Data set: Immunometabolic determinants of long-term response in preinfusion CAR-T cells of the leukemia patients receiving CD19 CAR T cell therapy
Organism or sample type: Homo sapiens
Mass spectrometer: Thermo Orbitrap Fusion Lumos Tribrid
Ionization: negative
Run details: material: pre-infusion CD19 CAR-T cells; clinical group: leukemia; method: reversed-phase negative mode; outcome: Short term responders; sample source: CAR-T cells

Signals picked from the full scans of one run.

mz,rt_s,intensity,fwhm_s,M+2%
505.0132,710,2.6e5,11,-
318.9837,710,2.5e5,14,-
379.0031,710,2.5e5,12,-
338.9902,710,2.4e5,12,-
310.9963,710,2.4e5,11,-
480.9943,710,2.4e5,12,-
278.9894,710,2.4e5,13,-
370.9965,710,2.3e5,13,-
214.9940,710,2.3e5,17,-
317.0060,710,2.2e5,15,-
393.0003,710,2.2e5,12,-
204.9881,710,2.2e5,11,-
411.0099,710,2.2e5,15,-
378.9847,710,2.2e5,12,-
371.0155,710,2.1e5,15,-
366.9847,710,2.1e5,11,-
445.0130,710,2.0e5,17,-
236.9963,710,2.0e5,13,-
388.9882,710,2.0e5,11,-
457.0133,710,1.9e5,14,-
663.0132,710,1.9e5,3,-
387.0272,710,1.9e5,16,-
543.0110,710,1.8e5,14,-
465.3055,710,1.7e5,4,-
312.9923,710,1.7e5,11,-
333.0180,710,1.7e5,18,-
272.9809,710,1.7e5,8,-
469.0311,710,1.6e5,15,-
428.9823,710,1.6e5,13,-
321.0180,710,1.5e5,16,-
257.0059,710,1.5e5,7,-
498.9853,710,1.5e5,11,-
537.0008,710,1.4e5,9,-
523.0233,710,1.4e5,13,-
589.0148,710,1.4e5,6,-
286.9766,710,1.4e5,12,-
518.9916,710,1.4e5,13,-
647.0168,710,1.3e5,3,-
486.9853,710,1.3e5,13,-
551.0176,710,1.3e5,8,-
132.9909,710,1.2e5,13,-
500.9828,710,1.2e5,9,-
530.9916,710,1.2e5,17,-
146.0001,710,1.2e5,7,-
440.9825,710,1.1e5,12,-
520.9880,710,1.1e5,12,-
499.0228,710,1.1e5,16,-
507.0296,710,1.1e5,9,-
332.9831,710,1.1e5,10,-
185.0034,710,1.0e5,16,-
481.0311,710,9.6e4,11,-
401.0234,710,9.5e4,4,-
310.9795,710,9.4e4,10,-
397.0307,710,9.3e4,18,-
401.0062,710,3.5e5,15,-
417.0008,710,3.5e5,12,-
336.9935,710,3.4e5,13,-
374.9912,710,3.4e5,11,-
405.0180,710,3.2e5,12,-
421.0131,710,3.0e5,11,-
162.9991,710,3.0e5,11,-
463.0039,710,2.9e5,14,-
490.9979,710,2.8e5,11,-
328.9873,710,2.8e5,8,-
186.9830,710,2.8e5,11,-
403.0028,710,2.7e5,10,-
453.0006,710,2.7e5,11,-
471.0103,710,2.7e5,11,-
432.9945,710,2.7e5,13,-
382.9972,710,2.6e5,13,-
501.0009,710,2.6e5,11,-
365.0059,710,2.5e5,15,-
360.9936,710,2.5e5,11,-
396.9944,710,2.5e5,11,-
264.9913,710,2.5e5,23,-
142.9929,710,2.5e5,14,-
442.9974,710,2.5e5,11,-
355.0208,710,2.3e5,18,-
549.0018,710,2.3e5,11,-
487.0216,710,2.3e5,16,-
344.9819,710,2.3e5,9,-
320.9993,710,2.2e5,16,-
557.0078,710,2.2e5,8,-
447.0097,710,2.2e5,15,-
537.0195,710,2.2e5,7,-
284.9813,710,2.1e5,8,-
503.0167,710,2.1e5,16,-
495.0102,710,2.1e5,14,-
559.0046,710,2.1e5,9,-
284.9983,710,2.1e5,16,-
224.9962,710,2.0e5,13,-
514.9980,710,2.0e5,9,-
513.0004,710,2.0e5,9,-
485.0069,710,2.0e5,12,-
553.0146,710,2.0e5,11,-
493.0140,710,1.9e5,13,-
526.9983,710,1.9e5,11,-
302.9889,710,1.8e5,15,-
417.0183,710,1.8e5,13,-
517.0131,710,1.8e5,9,-
322.9953,710,1.8e5,17,-
422.9916,710,1.8e5,14,-
613.0143,710,1.8e5,7,-
446.9918,710,1.7e5,12,-
258.9819,710,1.6e5,11,-
561.0010,710,1.6e5,13,-
248.9969,710,1.6e5,8,-
615.0105,710,1.6e5,9,-
394.9792,710,1.6e5,11,-
390.9856,710,1.6e5,8,-
545.0072,710,1.5e5,15,-
212.9977,710,1.5e5,17,-
262.9785,710,1.5e5,10,-
196.9863,710,1.4e5,6,-
603.0112,710,1.4e5,16,-
529.0323,710,1.3e5,14,-
303.0083,710,1.3e5,17,-
543.0305,710,1.3e5,4,-
347.0145,710,1.3e5,15,-
330.9842,710,1.2e5,11,-
419.0339,710,1.2e5,16,-
488.9827,710,1.1e5,8,-
476.9827,710,1.1e5,16,-
609.0019,710,1.1e5,8,-
551.0367,710,1.1e5,9,-
324.9936,711,3.7e5,11,-
386.9911,711,3.5e5,12,-
808.2856,711,3.1e5,3,-
415.0037,711,3.1e5,11,-
350.9903,711,3.1e5,13,-
433.0126,711,3.0e5,16,-
555.0104,711,2.9e5,5,-
455.0155,711,2.9e5,16,-
384.9948,711,2.8e5,13,-
499.0047,711,2.8e5,13,-
430.9971,711,2.7e5,14,-
354.9848,711,2.7e5,11,-
186.9994,711,2.7e5,14,-
509.0079,711,2.6e5,12,-
489.0010,711,2.6e5,13,-
424.9886,711,2.5e5,8,-
444.9949,711,2.5e5,11,-
458.9915,711,2.5e5,11,-
230.9871,711,2.5e5,11,-
246.9839,711,2.5e5,13,-
478.9979,711,2.4e5,12,-
533.0074,711,2.4e5,11,-
355.0025,711,2.4e5,8,-
412.9887,711,2.4e5,8,-
383.0155,711,2.3e5,17,-
118.9928,711,2.3e5,8,-
241.0109,711,2.3e5,17,-
569.0257,711,2.2e5,8,-
492.9947,711,2.2e5,10,-
484.9890,711,2.2e5,11,-
395.0152,711,2.2e5,11,-
242.9871,711,2.1e5,13,-
565.0132,711,2.1e5,9,-
470.9916,711,2.1e5,9,-
435.0092,711,2.1e5,17,-
475.0041,711,2.1e5,10,-
581.0082,711,2.1e5,11,-
349.0128,711,2.1e5,17,-
459.0109,711,2.1e5,12,-
346.9784,711,2.0e5,8,-
523.0038,711,2.0e5,12,-
453.0195,711,2.0e5,14,-
465.0189,711,1.9e5,16,-
497.0257,711,1.9e5,15,-
529.0140,711,1.9e5,12,-
573.0211,711,1.9e5,9,-
497.0077,711,1.9e5,13,-
233.0049,711,1.9e5,16,-
256.9864,711,1.8e5,14,-
464.9830,711,1.8e5,11,-
607.0253,711,1.8e5,10,-
266.9893,711,1.8e5,15,-
334.9783,711,1.8e5,11,-
519.0108,711,1.7e5,9,-
591.0122,711,1.7e5,9,-
547.0045,711,1.7e5,12,-
575.0173,711,1.7e5,15,-
550.9980,711,1.7e5,11,-
306.9844,711,1.7e5,13,-
579.0112,711,1.6e5,8,-
377.0059,711,1.6e5,17,-
573.0008,711,1.6e5,15,-
404.9822,711,1.6e5,12,-
627.0310,711,1.6e5,12,-
504.9947,711,1.6e5,12,-
356.9815,711,1.6e5,12,-
472.9883,711,1.6e5,11,-
623.0189,711,1.5e5,10,-
245.0034,711,1.5e5,18,-
539.0177,711,1.5e5,12,-
489.0200,711,1.4e5,15,-
406.9801,711,1.4e5,13,-
407.0155,711,1.4e5,15,-
418.9805,711,1.4e5,7,-
511.0227,711,1.4e5,13,-
128.9971,711,1.4e5,16,-
255.0062,711,1.3e5,14,-
399.0266,711,1.3e5,16,-
254.9873,711,1.2e5,7,-
466.9800,711,1.2e5,12,-
576.9941,711,1.2e5,8,-
449.0244,711,1.2e5,21,-
585.0010,711,1.1e5,4,-
483.0281,711,1.1e5,11,-
557.0278,711,1.1e5,15,-
509.0261,711,1.0e5,17,-
357.0174,711,1.0e5,10,-
478.9801,711,9.6e4,8,-
337.0304,711,9.3e4,6,-
531.0302,711,9.2e4,9,-
382.9803,711,8.8e4,7,-
406.9975,711,3.2e5,12,-
531.0106,711,2.8e5,11,-
468.9941,711,2.8e5,14,-
262.9945,711,2.4e5,12,-
410.9912,711,2.4e5,12,-
511.0043,711,2.4e5,11,-
461.0072,711,2.3e5,12,-
168.9899,711,2.2e5,7,-
508.9884,711,2.1e5,11,-
426.9850,711,2.1e5,11,-
416.9824,711,1.9e5,8,-
540.9949,711,1.8e5,11,-
372.9939,711,1.8e5,15,-
677.0271,711,1.8e5,5,-
598.9981,711,1.7e5,5,-
496.9890,711,1.7e5,13,-
587.0168,711,1.7e5,14,-
280.9857,711,1.7e5,18,-
368.9817,711,1.7e5,12,-
197.0042,711,1.7e5,18,-
552.9939,711,1.6e5,11,-
525.0015,711,1.6e5,12,-
561.0203,711,1.6e5,13,-
577.0337,711,1.5e5,9,-
527.0167,711,1.4e5,13,-
605.0068,711,1.4e5,3,-
452.9825,711,1.4e5,16,-
528.9945,711,1.4e5,16,-
441.0193,711,1.3e5,12,-
567.0112,711,1.3e5,6,-
571.0242,711,1.3e5,8,-
451.0213,711,1.3e5,7,-
555.0310,711,1.2e5,13,-
574.9978,711,1.1e5,11,-
451.0403,711,1.1e5,17,-
533.0262,711,1.1e5,5,-
556.9879,711,1.1e5,8,-
506.9916,713,1.7e5,12,-
525.0200,713,1.5e5,12,-
597.0206,713,1.5e5,11,-
212.9110,713,1.5e5,7,-
201.0716,713,3.5e5,11,-
535.0041,713,1.6e5,13,-
502.9979,713,1.6e5,12,-
424.1781,713,1.5e5,3,-
579.0305,713,1.4e5,11,-
510.9848,713,1.4e5,10,-
454.9793,713,1.4e5,5,-
595.0034,713,1.3e5,5,-
517.0328,713,1.1e5,7,-
595.0243,714,1.8e5,12,-
467.0155,714,1.7e5,14,-
447.1353,714,1.6e5,3,-
501.0370,714,1.2e5,7,-
407.1876,714,1.1e5,3,-
393.1722,714,9.6e4,4,-
136.8918,714,9.5e4,4,-
532.9264,714,2.5e5,3,-
425.0241,714,1.0e5,4,-
435.0272,714,9.6e4,9,-
885.5505,715,3.4e5,4,-
119.9472,715,3.1e5,6,-
883.5357,715,2.9e5,5,-
497.1682,715,1.6e5,4,-
121.9442,715,1.3e5,6,-
382.1315,715,1.3e5,2,-
287.0129,715,9.1e4,7,-
202.1182,715,3.2e5,5,-
418.9164,715,1.9e5,4,-
350.9287,715,1.9e5,4,-
323.9098,715,1.5e5,4,-
501.0192,715,8.8e4,8,-
527.8717,715,8.3e4,3,-
333.9385,716,3.2e5,5,-
265.9511,716,2.5e5,6,-
469.9135,716,2.3e5,4,-
537.9013,716,1.9e5,4,-
442.8946,716,1.4e5,4,-
391.8974,716,1.0e5,3,-
459.8849,716,8.8e4,3,-
588.8984,716,3.0e5,4,-
401.9260,716,2.6e5,5,-
306.9197,716,2.3e5,5,-
238.9319,716,1.9e5,5,-
656.8862,716,1.9e5,5,-
374.9070,716,1.5e5,6,-
102.9570,716,1.1e5,6,-
468.8973,716,1.0e5,3,-
578.8694,716,9.8e4,3,-
646.8575,716,9.3e4,3,-
308.9167,716,8.2e4,4,-
332.9226,716,7.1e4,3,-
325.0101,716,7.1e4,6,-
724.8744,716,7.0e4,3,-
714.8452,716,6.6e4,3,-
194.9068,717,2.1e5,3,-
510.8819,717,1.3e5,3,-
118.9270,717,1.0e5,8,-
113.9264,717,7.7e4,7,-
379.0202,717,5.4e4,6,-
164.9969,717,5.3e4,4,-
894.5491,718,1.1e5,4,-
133.9239,718,8.0e4,7,-
238.9950,718,7.6e4,7,-
183.9920,718,7.3e4,7,-
191.1078,718,5.1e4,4,-
367.0205,718,5.0e4,5,-
132.9909,718,5.0e4,5,-
101.9339,718,1.2e5,8,-
118.9244,718,1.0e5,6,-
604.8727,718,6.9e4,2,-
367.9069,718,6.5e4,6,-
342.8732,718,5.1e4,2,-
202.4723,719,2.4e5,4,-
202.0433,719,2.2e5,6,-
535.0223,719,1.2e5,6,-
651.0266,719,1.1e5,5,-
605.0058,719,1.1e5,3,-
647.0161,719,1.0e5,6,-
579.0287,719,9.9e4,5,-
551.0344,719,9.6e4,7,-
607.0231,719,9.6e4,4,-
603.0102,719,8.1e4,7,-
561.0378,719,7.8e4,6,-
715.0378,719,7.7e4,4,-
557.0253,719,7.4e4,5,-
615.0100,719,7.0e4,6,-
562.9959,719,6.9e4,5,-
743.0334,719,6.5e4,5,-
299.0135,719,6.1e4,5,-
471.0276,719,6.1e4,5,-
511.0407,719,5.2e4,5,-
439.0206,719,5.0e4,2,-
172.9579,720,5.5e4,6,-
595.4103,721,5.6e4,6,-
396.8917,721,2.5e5,3,-
328.9042,721,2.3e5,3,-
398.8871,721,1.1e5,2,-
464.8790,721,8.8e4,3,-
299.9195,721,7.7e4,13,-
226.9662,722,2.6e5,3,-
294.9537,722,1.2e5,2,-
330.8995,722,8.2e4,4,-
130.9838,723,3.0e5,3,-
260.9165,723,1.8e5,5,-
458.8624,723,1.7e5,3,-
310.9314,723,1.6e5,3,-
378.9190,723,1.2e5,2,-
272.9594,723,9.7e4,3,-
526.8500,723,7.5e4,2,-
262.9120,723,7.5e4,3,-
101.9416,723,7.0e4,5,-
508.8767,723,6.6e4,2,-
147.9472,723,6.0e4,5,-
121.9048,723,5.6e4,6,-
460.8578,723,5.5e4,3,-
130.9367,723,5.3e4,5,-
424.9121,723,5.0e4,2,-
340.8599,723,3.7e5,3,-
194.9249,723,3.5e5,5,-
324.8826,723,3.1e5,3,-
390.8745,723,3.0e5,3,-
342.8554,723,2.8e5,3,-
148.9191,723,2.7e5,5,-
102.9337,723,1.9e5,4,-
178.9493,723,1.7e5,3,-
308.9061,723,1.7e5,3,-
500.2791,723,1.3e5,7,-
118.9664,723,1.3e5,3,-
440.8892,723,1.2e5,3,-
454.8408,723,1.2e5,2,-
319.8899,723,1.1e5,3,-
191.9468,723,1.1e5,6,-
392.8702,723,1.0e5,3,-
436.8675,723,1.0e5,2,-
470.8177,723,9.7e4,3,-
538.8050,723,9.6e4,2,-
356.9243,723,9.4e4,2,-
344.8519,723,8.8e4,3,-
104.9291,723,8.4e4,4,-
540.8010,723,6.9e4,2,-
246.8867,723,6.7e4,4,-
588.8201,723,6.6e4,3,-
854.5918,723,6.4e4,7,-
